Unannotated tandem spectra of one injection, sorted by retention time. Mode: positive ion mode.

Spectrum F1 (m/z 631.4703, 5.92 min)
327.2183	100
325.2022	36
328.2215	24
323.1873	11
324.1910	10
326.2059	8
329.2305	5
345.2302	2

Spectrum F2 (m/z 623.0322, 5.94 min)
323.1870	100
623.0316	61
325.2022	60
540.0031	54
558.0143	19
477.9854	18
324.1904	14
393.9633	13
475.9898	11
455.9816	10

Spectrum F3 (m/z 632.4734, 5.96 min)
325.2027	100
327.2180	85
326.2064	29
328.2217	21
329.2282	4
324.1884	2

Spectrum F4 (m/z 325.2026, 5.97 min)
325.2029	100
323.1859	10
105.0379	2
159.0951	2
131.0558	1
95.0518	1
149.0710	1
93.0364	1
119.0563	1
147.0952	1

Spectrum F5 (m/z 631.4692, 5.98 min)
325.2024	100
327.2181	72
326.2054	27
328.2218	15
323.1884	3
324.1886	3
329.2294	3

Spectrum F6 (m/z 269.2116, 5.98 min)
157.0768	100
145.0750	88
171.0925	82
185.1107	82
143.0586	78
199.1273	69
183.0947	66
131.0573	65
173.1097	62
159.0910	58

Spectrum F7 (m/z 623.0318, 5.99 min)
623.0326	100
540.0044	78
325.2027	53
477.9838	29
323.1868	24
558.0150	23
475.9899	16
455.9827	16
393.9631	15
413.9709	10

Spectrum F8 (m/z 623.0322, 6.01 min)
623.0312	100
540.0040	79
325.2026	34
477.9857	31
558.0147	28
323.1871	24
475.9886	21
393.9626	19
455.9814	15
413.9688	10

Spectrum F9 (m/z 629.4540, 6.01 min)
325.2027	100
327.2186	35
326.2064	25
323.1869	16
324.1906	6
328.2218	5

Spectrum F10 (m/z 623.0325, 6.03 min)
623.0322	100
540.0027	80
477.9852	30
558.0154	27
325.2027	21
323.1869	18
393.9636	15
475.9899	13
455.9828	12
541.0044	11

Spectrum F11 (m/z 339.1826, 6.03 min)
339.1826	100
144.0542	49
121.0717	8
161.0725	7
159.0960	6
163.9525	6
119.0530	6
143.0581	6
107.0537	5
179.0822	5

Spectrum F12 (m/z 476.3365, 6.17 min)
181.0842	100
343.1836	63
324.2094	35
172.0773	34
361.1950	29
190.0896	20
324.7108	19
416.2169	18
473.2857	15
95.0525	15

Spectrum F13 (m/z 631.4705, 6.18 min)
327.2183	100
328.2220	23
325.2021	11
329.2252	3
326.2061	2

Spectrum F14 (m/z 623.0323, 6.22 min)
623.0317	100
540.0030	87
477.9841	36
558.0136	22
393.9630	18
475.9887	18
455.9844	16
415.9668	11
541.0073	9
413.9685	8

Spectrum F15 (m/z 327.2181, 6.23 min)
327.2178	100
325.2017	62
131.0596	13
107.0543	12
105.0366	12
145.0723	11
147.0910	10
157.0759	8
95.0513	8
119.0552	8

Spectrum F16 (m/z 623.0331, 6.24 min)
623.0316	100
540.0033	83
477.9848	31
558.0161	29
393.9629	16
455.9829	16
475.9899	16
541.0057	11
413.9720	11
415.9647	9

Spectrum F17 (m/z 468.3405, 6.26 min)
294.3024	100
98.9518	28
295.3049	23
312.3124	22
154.9859	22
327.3131	21
425.2974	12
172.9951	12
313.3170	11
448.3135	11

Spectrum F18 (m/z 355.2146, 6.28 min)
355.2144	100
353.1991	19
105.0373	2
194.0737	1
119.0554	1
143.0593	1
165.0459	1
209.0269	1
180.0729	1
335.1920	1

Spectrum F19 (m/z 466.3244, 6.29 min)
294.3027	100
312.3144	26
295.3059	25
466.3247	9
448.3130	7
392.2839	6
154.9855	6
313.3186	5
464.2308	3
296.3088	2

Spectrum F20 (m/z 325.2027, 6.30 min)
325.2024	100
323.1864	14
93.0371	4
185.1083	4
95.0523	4
145.0747	4
282.3036	3
119.0553	3
161.0714	3
138.9810	3

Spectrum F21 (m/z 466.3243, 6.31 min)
294.3026	100
464.2313	32
312.3145	24
295.3065	23
463.2364	15
466.3251	7
313.3175	6
154.9856	6
392.2846	6
448.3125	5

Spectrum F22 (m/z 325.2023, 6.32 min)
325.2029	100
323.1871	29
93.0360	10
282.3003	8
79.0186	6
145.0742	5
109.0712	5
189.0707	5
133.0735	4
147.0913	4

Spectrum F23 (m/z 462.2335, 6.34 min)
462.2333	100
426.2559	9
288.1796	4
427.2583	3
217.0636	2
294.3035	2
434.2392	2
398.2594	1
177.0690	1
392.1884	1

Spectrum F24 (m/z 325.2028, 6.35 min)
325.2018	100
323.1865	12
184.0533	5
104.0742	4
121.0708	3
251.0442	2
239.9997	2
135.0898	2
171.0887	2
133.0767	2

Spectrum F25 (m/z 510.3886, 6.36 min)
104.0751	100
184.0515	80
510.3887	54
124.9709	22
86.0616	13
105.0786	7
185.0551	5
166.0399	4

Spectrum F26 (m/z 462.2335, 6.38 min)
462.2329	100
294.3022	9
426.2541	7
288.1789	4
427.2585	3
312.3123	3
398.2557	3
434.2358	2
177.0688	2
217.0638	2

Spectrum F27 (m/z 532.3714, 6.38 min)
473.2962	100
474.2986	25
104.0751	22
532.3727	14
146.9556	9
475.3026	4
86.0620	3
184.0501	2

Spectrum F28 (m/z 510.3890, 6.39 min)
104.0752	100
184.0513	68
510.3887	57
124.9710	22
86.0623	12
105.0787	6
166.0396	4
185.0547	3

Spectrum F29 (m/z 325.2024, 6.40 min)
325.2020	100
323.1821	10
131.0568	5
119.0541	4
264.2538	4
175.0525	4
144.0620	4
149.1060	4
123.0538	3
142.0535	3

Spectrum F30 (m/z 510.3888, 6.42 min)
104.0753	100
184.0514	77
510.3898	71
124.9709	22
86.0615	7
105.0784	6
185.0528	4
166.0387	3
98.9515	2
508.3703	2

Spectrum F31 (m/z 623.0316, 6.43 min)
623.0319	100
540.0034	72
477.9858	28
558.0159	26
325.2028	20
393.9625	16
475.9900	15
455.9824	12
413.9713	10
541.0056	10

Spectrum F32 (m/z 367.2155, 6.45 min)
307.1904	100
119.0564	52
133.0737	49
93.0366	44
159.0913	40
145.0744	40
121.0711	39
105.0384	37
107.0544	36
367.2132	35

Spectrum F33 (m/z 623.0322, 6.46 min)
623.0317	100
323.1867	76
540.0032	70
325.2022	47
477.9841	31
558.0140	24
393.9632	16
455.9835	14
341.1986	14
475.9895	14

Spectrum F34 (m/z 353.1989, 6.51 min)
353.1986	100
105.0385	19
93.0369	5
308.3163	4
157.0768	4
159.0892	4
148.0502	4
91.0213	4
299.2104	4
133.0730	3

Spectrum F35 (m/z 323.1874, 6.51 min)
186.1987	100
323.1890	50
184.1826	19
157.0774	16
159.0918	16
123.0854	15
107.0556	14
149.1018	14
173.1092	14
282.3055	14

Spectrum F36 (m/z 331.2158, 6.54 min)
149.0701	100
121.0721	64
145.0751	48
133.0731	46
175.0887	42
119.0560	40
147.0908	39
105.0379	35
131.0575	30
159.0918	30

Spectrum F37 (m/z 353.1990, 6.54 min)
353.1994	100
315.2104	11
299.2122	11
317.2254	10
281.2016	10
105.0371	8
158.0903	7
297.1954	7
93.0351	7
165.0682	7

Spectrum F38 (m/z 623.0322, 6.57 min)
623.0322	100
540.0051	79
477.9849	32
558.0140	29
455.9830	17
393.9633	17
475.9899	17
415.9666	12
413.9696	9
541.0072	9

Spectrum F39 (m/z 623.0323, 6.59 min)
623.0311	100
540.0034	86
477.9857	29
558.0151	25
475.9904	17
393.9628	16
455.9835	13
331.9423	11
413.9695	10
541.0046	9

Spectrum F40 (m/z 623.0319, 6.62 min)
623.0329	100
540.0045	86
477.9853	32
558.0168	29
475.9900	20
455.9824	17
393.9637	16
541.0075	11
413.9705	10
331.9424	10

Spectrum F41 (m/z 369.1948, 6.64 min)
369.1943	100
367.2148	14
159.0911	2
157.0773	2
95.0524	2
133.0734	2
135.0905	2
105.0374	2
119.0546	1
145.0767	1

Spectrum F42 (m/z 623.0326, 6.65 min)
623.0312	100
540.0042	80
477.9852	30
558.0140	27
475.9881	17
393.9631	15
455.9819	13
415.9667	11
413.9704	10
541.0051	7

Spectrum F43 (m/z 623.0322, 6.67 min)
623.0316	100
540.0034	84
477.9863	33
558.0178	23
475.9878	19
393.9632	19
455.9810	15
415.9642	11
541.0051	10
331.9441	10

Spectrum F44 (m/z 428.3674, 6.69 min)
84.9934	100
428.3670	85
369.2904	18
144.0753	13
85.9972	6
267.2527	3
370.2950	3

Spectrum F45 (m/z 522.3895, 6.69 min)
522.3895	100
184.0517	88
104.0748	71
124.9713	32
240.0829	32
181.0038	26
86.0616	14
105.0776	5
185.0557	5
166.0384	5

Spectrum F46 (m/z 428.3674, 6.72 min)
84.9935	100
428.3668	91
369.2914	20
144.0759	12
267.2519	4
85.9968	4
370.2968	4
367.1819	3
95.0510	2
109.0703	2

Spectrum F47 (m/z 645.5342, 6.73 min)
502.4945	100
520.5056	98
264.2528	81
521.5111	42
503.4974	39
280.2491	34
341.1700	26
518.4888	16
325.2046	16
265.2565	15

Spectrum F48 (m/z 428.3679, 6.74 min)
84.9938	100
428.3667	91
369.2914	22
144.0757	13
267.2561	7
95.0521	6
370.2985	5
85.9964	5
367.1782	5
184.0540	3

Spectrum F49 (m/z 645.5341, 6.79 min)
502.4950	100
520.5056	89
264.2531	82
521.5118	40
280.2501	40
503.4984	37
265.2574	17
500.4806	15
325.2022	13
341.1960	13

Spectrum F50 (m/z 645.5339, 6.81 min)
502.4957	100
520.5051	99
264.2537	76
521.5094	37
503.4984	37
280.2499	29
500.4787	16
265.2562	16
341.1999	14
643.4299	13

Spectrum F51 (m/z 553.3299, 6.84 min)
211.1291	100
553.3305	75
157.0758	68
171.0924	66
169.0771	59
195.0960	53
209.1101	51
119.0559	45
235.1303	44
145.0748	44

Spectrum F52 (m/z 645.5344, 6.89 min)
520.5061	100
502.4956	97
264.2537	75
503.4990	44
521.5095	38
280.2496	30
265.2573	15
518.4906	15
341.1973	13
327.2179	12

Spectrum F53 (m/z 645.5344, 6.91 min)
502.4946	100
520.5046	98
264.2538	69
521.5103	40
503.4990	40
280.2497	36
518.4907	17
265.2557	16
500.4785	14
643.4344	13

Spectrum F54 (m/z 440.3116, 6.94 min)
440.3109	100
376.3096	16
152.0422	9
377.3125	6
360.3153	5
425.2865	3
124.0078	2
166.0592	2
362.2909	1
361.3144	1

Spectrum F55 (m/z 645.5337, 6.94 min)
502.4947	100
520.5064	99
264.2538	89
104.0753	53
521.5098	38
503.4980	37
280.2501	35
265.2575	16
500.4819	15
132.0733	15

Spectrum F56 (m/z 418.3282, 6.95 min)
354.3269	100
336.3159	42
355.3309	23
108.0167	13
337.3199	10
90.0035	3
356.3340	3

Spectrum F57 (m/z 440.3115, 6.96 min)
440.3107	100
376.3099	19
152.0430	11
360.3139	6
377.3126	5
425.2873	3
236.1450	2
194.0942	2
166.0610	2
361.3170	2

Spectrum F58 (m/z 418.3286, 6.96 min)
354.3270	100
336.3156	42
355.3310	21
108.0165	13
337.3184	10
90.0030	4
126.0627	3
356.3323	2

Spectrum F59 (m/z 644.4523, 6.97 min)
644.4526	100
502.4946	62
520.5061	61
264.2532	48
104.0750	44
280.2493	24
503.4974	23
521.5093	22
132.0745	13
518.4910	9

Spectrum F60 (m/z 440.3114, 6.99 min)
440.3105	100
376.3109	18
152.0428	12
360.3104	6
377.3159	4
421.2618	4
236.1437	3
125.0150	2
166.0600	2
130.0036	2

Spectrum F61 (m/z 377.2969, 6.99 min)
377.2964	100
123.0515	92
321.2300	66
179.1200	44
322.2346	17
124.0540	12
359.2852	11
135.0538	8
303.2189	8
121.0722	8

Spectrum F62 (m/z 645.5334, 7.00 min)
502.4959	100
520.5067	100
264.2529	85
503.4973	41
521.5097	38
280.2496	33
327.2169	18
518.4896	17
500.4766	15
341.1990	14

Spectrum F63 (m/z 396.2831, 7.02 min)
396.2833	100
332.2814	16
381.2543	8
137.0522	5
343.1821	5
329.1918	5
339.1811	4
355.1764	3
262.1947	3
192.1140	3

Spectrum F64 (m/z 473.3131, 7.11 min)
412.2748	100
413.2773	21
471.3264	15
359.1786	9
341.1684	8
414.2809	7
375.2434	6
121.0716	5
95.0535	5
331.1999	4

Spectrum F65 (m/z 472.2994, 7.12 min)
472.2990	100
412.2758	76
413.2799	23
369.3488	6
315.2177	6
414.2826	3
171.0919	2
375.2463	2
331.2008	2
97.0698	2

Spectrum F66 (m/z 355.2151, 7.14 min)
355.2147	100
353.1635	6
123.0516	5
230.1167	5

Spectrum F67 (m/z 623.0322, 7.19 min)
623.0325	100
540.0040	81
477.9853	31
558.0158	26
475.9908	15
455.9817	15
393.9628	14
413.9701	10
415.9665	10
541.0051	9

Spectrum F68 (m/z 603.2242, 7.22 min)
603.2227	100
527.2056	75
499.2061	74
498.2012	70
500.2160	40
528.2076	33
501.2224	28
529.2139	24
544.2051	15
543.2031	13

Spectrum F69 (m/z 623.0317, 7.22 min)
623.0317	100
540.0039	77
477.9847	30
558.0146	27
475.9906	15
455.9841	14
393.9625	14
415.9663	11
413.9684	8
541.0066	8

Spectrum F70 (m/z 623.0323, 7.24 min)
623.0316	100
540.0029	78
477.9853	34
558.0157	29
393.9640	18
475.9888	17
455.9810	14
415.9661	10
413.9701	9
541.0089	8

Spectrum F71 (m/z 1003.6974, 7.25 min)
513.3370	100
653.3468	27
514.3373	26
518.4853	11
341.1947	9
641.4324	9
635.3425	7
654.3484	7
515.3186	7
932.6151	7

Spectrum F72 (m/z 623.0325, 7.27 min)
623.0315	100
540.0036	81
477.9861	30
558.0145	28
455.9826	17
393.9630	16
475.9893	16
415.9657	13
413.9679	11
331.9424	9

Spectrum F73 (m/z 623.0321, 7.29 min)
623.0319	100
540.0032	83
477.9861	31
558.0154	27
455.9820	16
475.9888	16
393.9632	16
541.0054	11
413.9687	9
415.9659	9

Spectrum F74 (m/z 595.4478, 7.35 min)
309.2065	100
310.2103	21
315.2035	13
315.7058	8
449.3196	5
327.2179	4
306.1977	3
449.8226	3
324.2105	2
311.2129	2

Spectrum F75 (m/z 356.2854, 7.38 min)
105.0386	100
122.0669	13
148.0499	11
109.0701	6
81.0335	4
106.0421	3
190.1019	3
95.0532	3
79.0167	3
133.0752	3

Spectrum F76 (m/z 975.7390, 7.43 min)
499.3549	100
500.3588	26
184.0508	11
501.3671	5
731.4927	3
104.0756	3
790.5726	2

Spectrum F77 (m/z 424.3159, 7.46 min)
424.3153	100
360.3141	14
136.0463	8
150.0633	3
409.2910	3
361.3174	3
220.1490	3
206.1322	3
178.0985	2
346.2988	1

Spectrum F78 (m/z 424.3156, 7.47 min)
424.3149	100
360.3142	14
136.0458	8
150.0631	6
361.3181	4
178.0975	3
220.1482	3
409.2894	3
422.2992	3
206.1319	2

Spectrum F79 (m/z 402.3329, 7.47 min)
338.3312	100
339.3352	20
108.0167	14

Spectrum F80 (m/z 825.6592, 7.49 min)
424.3160	100
184.0515	33
425.3192	22
422.3028	7
426.3170	6
566.5493	4
360.3144	3
423.3033	2
427.2103	2
763.5049	2

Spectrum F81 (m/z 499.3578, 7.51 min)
499.3568	100
497.3614	5
367.3141	4
485.3288	4
133.0719	3
219.0467	3
184.0535	3
185.0549	3
496.3047	2
203.1568	2

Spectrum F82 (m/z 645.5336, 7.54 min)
520.5049	100
502.4952	89
264.2538	75
521.5099	40
503.4975	36
280.2496	32
522.5183	25
500.4810	22
643.4332	21
518.4916	21

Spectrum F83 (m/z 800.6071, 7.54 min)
800.6066	100
184.0517	57
104.0752	14
185.0559	6
132.0738	5
797.6328	5
798.6321	3
178.0864	2
186.0571	2
325.2010	1

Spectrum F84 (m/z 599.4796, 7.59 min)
311.2220	100
312.2269	29
309.2063	14
310.2118	3
173.0843	3

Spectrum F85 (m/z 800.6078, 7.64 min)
800.6081	100
184.0511	50
104.0755	16
132.0746	7
185.0553	6
797.6293	4
798.6378	2
86.0619	2
472.3613	2
124.9709	2

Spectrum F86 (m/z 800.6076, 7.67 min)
800.6069	100
184.0519	52
104.0751	17
132.0739	8
185.0540	5
485.3573	4
797.6250	3
798.6371	2
486.3610	2
86.0628	1

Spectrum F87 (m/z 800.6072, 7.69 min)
800.6068	100
184.0514	60
104.0755	22
132.0739	10
185.0545	4
485.3565	4
86.0616	2
124.9709	2
797.6334	2
798.6326	2

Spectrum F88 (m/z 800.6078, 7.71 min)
800.6072	100
184.0513	47
104.0749	22
132.0741	7
185.0547	6
797.6303	3
798.6375	2
178.0853	1
361.2664	1
86.0612	1

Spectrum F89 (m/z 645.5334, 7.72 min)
502.4951	100
520.5057	100
264.2529	97
503.4971	43
521.5094	41
643.4312	40
280.2508	35
522.5197	35
518.4898	24
500.4754	24

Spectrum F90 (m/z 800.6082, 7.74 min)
800.6075	100
184.0515	51
104.0755	22
132.0742	8
185.0551	5
105.0783	2
797.6265	2
178.0858	2
798.6301	2
361.2626	2

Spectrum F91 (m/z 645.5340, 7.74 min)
520.5061	100
502.4965	96
264.2535	65
643.4337	43
503.4976	36
280.2490	34
521.5086	33
522.5201	27
518.4881	21
500.4798	21

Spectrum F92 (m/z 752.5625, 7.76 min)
361.2643	100
184.0513	30
392.2856	24
362.2676	24
301.2014	20
450.2684	13
203.1581	12
750.5905	12
307.2882	9
294.3035	9

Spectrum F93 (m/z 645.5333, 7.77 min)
520.5060	100
502.4947	99
264.2534	84
521.5122	41
522.5204	41
280.2493	37
503.4969	34
643.4309	32
500.4781	30
262.2367	23

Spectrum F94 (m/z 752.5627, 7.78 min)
361.2636	100
184.0515	31
392.2863	30
362.2669	27
301.2029	20
307.2867	16
750.5913	15
450.2709	15
203.1602	13
269.2148	10

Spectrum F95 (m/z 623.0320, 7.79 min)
623.0325	100
540.0033	90
477.9856	34
558.0148	29
475.9891	20
393.9642	19
455.9825	19
413.9698	13
541.0045	12
415.9653	11

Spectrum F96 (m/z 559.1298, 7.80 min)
559.1296	100
556.3515	11
557.3588	3
357.0601	2
225.0370	2
464.3476	1
302.1977	1
499.3533	1
215.1236	1
216.9060	1

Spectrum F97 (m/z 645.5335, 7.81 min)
520.5059	100
502.4952	94
264.2536	65
521.5105	44
280.2487	35
522.5203	35
503.4959	29
518.4880	28
643.4309	27
500.4797	21

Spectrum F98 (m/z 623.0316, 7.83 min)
623.0312	100
540.0034	89
477.9855	28
558.0146	26
455.9820	18
475.9894	16
393.9625	15
415.9681	14
413.9703	11
541.0046	8

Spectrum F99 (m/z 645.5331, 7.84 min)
520.5058	100
502.4948	95
264.2531	77
521.5092	40
503.4986	38
522.5233	34
643.4318	34
500.4804	27
280.2505	27
518.4914	25

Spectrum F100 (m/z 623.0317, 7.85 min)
623.0317	100
540.0036	98
477.9856	39
558.0152	33
393.9632	23
475.9895	22
455.9814	18
415.9660	15
413.9700	12
331.9437	11

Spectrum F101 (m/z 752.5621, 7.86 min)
361.2645	100
184.0508	39
392.2863	27
362.2655	26
750.5920	19
301.2017	18
450.2679	14
307.2874	13
203.1590	13
294.3017	11

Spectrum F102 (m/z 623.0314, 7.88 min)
623.0324	100
540.0045	88
477.9855	33
558.0154	30
393.9627	22
475.9900	16
455.9816	16
413.9710	13
415.9679	13
331.9427	9

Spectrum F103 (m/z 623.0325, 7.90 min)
623.0314	100
540.0031	87
477.9840	35
558.0162	29
475.9895	22
393.9625	19
455.9812	17
415.9651	13
413.9694	13
541.0056	10

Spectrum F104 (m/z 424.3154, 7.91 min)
424.3148	100
360.3180	11
367.1866	4
164.0832	4
137.0500	3
165.0682	3
248.1795	3
362.3200	3
361.3261	2
86.0600	2

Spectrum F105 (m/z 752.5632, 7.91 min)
361.2635	100
184.0518	49
362.2654	37
392.2852	30
301.2013	22
750.5981	19
307.2863	16
450.2692	15
440.3119	14
203.1600	14

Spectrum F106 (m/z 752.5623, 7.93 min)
361.2649	100
184.0511	31
301.2027	29
362.2697	26
392.2828	26
450.2676	24
750.5939	15
294.3028	10
203.1607	10
611.5383	10

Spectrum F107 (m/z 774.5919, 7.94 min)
184.0515	100
774.5906	94
104.0751	15
185.0539	12
132.0735	9
163.9839	5
731.5016	4
772.6205	4
186.0543	4
178.0824	4

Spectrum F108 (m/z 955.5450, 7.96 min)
955.5456	100
679.3329	9
680.3320	3
793.5043	2
184.0517	2
390.0217	1
763.5190	1
334.2309	1
794.5034	1
161.1066	1

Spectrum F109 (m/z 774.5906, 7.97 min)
184.0510	100
774.5904	95
104.0761	14
185.0550	11
132.0749	6
772.6216	5
186.0567	5
333.2326	5
731.5026	4
771.6115	3

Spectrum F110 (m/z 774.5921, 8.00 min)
184.0514	100
774.5919	95
104.0751	17
185.0546	12
132.0737	9
186.0556	5
731.4994	4
771.6187	4
772.6289	3
307.2126	3

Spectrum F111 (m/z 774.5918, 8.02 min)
774.5924	100
184.0512	96
104.0755	23
185.0545	12
132.0744	8
731.4962	4
772.6262	3
771.6069	3
186.0558	3
307.2168	3

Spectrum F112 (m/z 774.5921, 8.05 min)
774.5917	100
184.0513	96
104.0756	15
185.0551	11
132.0748	8
186.0591	4
731.5059	3
771.6005	3
772.6201	3
633.5165	2

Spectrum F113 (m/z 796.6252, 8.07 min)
184.0517	100
104.0752	19
132.0735	9
796.6256	7
185.0556	6
361.2662	3
86.0621	2
178.0847	2

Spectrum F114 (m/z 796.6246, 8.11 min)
184.0513	100
104.0752	19
132.0736	10
796.6224	7
185.0545	6
86.0615	3

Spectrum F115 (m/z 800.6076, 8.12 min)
800.6068	100
184.0513	33
104.0754	19
132.0737	9
185.0545	3
105.0786	2
178.0844	2
472.3582	2
361.2661	1
86.0610	1

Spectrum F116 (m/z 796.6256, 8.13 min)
184.0513	100
104.0753	19
132.0741	8
796.6236	8
185.0541	5
124.9709	3
178.0874	2

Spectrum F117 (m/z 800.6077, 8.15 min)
800.6073	100
184.0517	30
104.0752	20
132.0738	9
185.0545	3
178.0843	2
105.0787	2
798.6352	1
544.3622	1
472.3597	1

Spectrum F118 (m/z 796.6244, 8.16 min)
184.0515	100
104.0752	21
132.0742	8
796.6260	7
185.0559	6

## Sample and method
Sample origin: Sarcophyton glaucum
Mass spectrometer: maXis
Preparation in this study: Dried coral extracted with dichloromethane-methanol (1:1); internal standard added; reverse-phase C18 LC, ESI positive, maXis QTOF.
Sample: material: soft coral tissue, dried; extract: dichloromethane-methanol (1:1); latitude and longitude as deposited: 7.26 N, 134.52 E; genotype: clade F; method: C18 reverse phase, ESI positive, maXis
Title: Sarcophyton coral samples from Palau
